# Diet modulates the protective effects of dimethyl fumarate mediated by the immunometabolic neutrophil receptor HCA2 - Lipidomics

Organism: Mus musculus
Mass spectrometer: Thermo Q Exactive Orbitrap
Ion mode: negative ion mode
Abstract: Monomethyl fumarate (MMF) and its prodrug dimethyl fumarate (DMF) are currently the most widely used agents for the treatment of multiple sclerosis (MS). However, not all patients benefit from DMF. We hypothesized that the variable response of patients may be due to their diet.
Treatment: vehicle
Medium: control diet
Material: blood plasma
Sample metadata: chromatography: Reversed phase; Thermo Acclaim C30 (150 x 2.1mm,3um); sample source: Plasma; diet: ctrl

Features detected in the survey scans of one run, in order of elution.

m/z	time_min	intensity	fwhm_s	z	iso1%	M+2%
401.254	1.58	2.2e5	11	-	-	-
473.327	1.63	6.6e5	11	-	-	-
365.023	1.63	3.2e5	11	-	-	-
681.059	1.63	2.3e5	28	-	-	-
715.065	1.63	2.0e5	13	-	-	-
497.167	1.66	7.7e5	14	-	-	-
431.220	1.66	2.8e5	11	-	-	-
395.243	1.71	5.1e5	11	-	-	-
311.222	1.71	3.9e5	30	-	-	-
491.338	1.71	3.3e5	13	-	-	-
293.176	1.71	3.3e5	16	-	-	-
1010.095	1.71	1.9e5	18	-	-	-
517.316	1.71	1.7e5	13	-	-	-
351.217	1.71	1.6e5	11	-	-	-
493.190	1.71	1.6e5	13	-	-	-
495.187	1.71	1.1e5	11	-	-	-
420.218	1.76	3.8e5	13	1	27	-
457.212	1.76	3.1e5	11	-	-	-
263.165	1.76	3.0e5	11	-	-	-
391.285	1.76	2.3e5	18	-	-	-
349.238	1.76	2.1e5	13	-	-	-
483.312	1.76	2.1e5	10	-	-	-
348.233	1.76	1.8e5	8	-	-	-
467.241	1.76	1.5e5	16	-	-	-
459.210	1.76	1.4e5	11	-	-	-
313.238	1.80	7.5e5	26	1	25	-
485.327	1.80	3.9e5	16	-	-	-
590.162	1.80	1.6e5	13	-	-	-
387.275	1.80	1.3e5	11	-	-	-
281.175	1.80	7.5e4	10	-	-	-
659.073	1.85	1.1e5	23	-	-	-
256.015	1.85	9.5e4	18	-	-	-
353.010	1.85	5.1e4	25	-	-	-
283.191	1.88	1.8e5	12	-	-	-
457.296	1.88	7.7e4	12	-	-	-
682.058	1.88	5.2e4	15	-	-	-
277.181	1.92	1.6e5	13	-	-	-
375.254	1.92	9.0e4	9	-	-	-
685.288	1.92	7.8e4	11	-	-	-
449.327	1.96	1.3e5	19	-	-	-
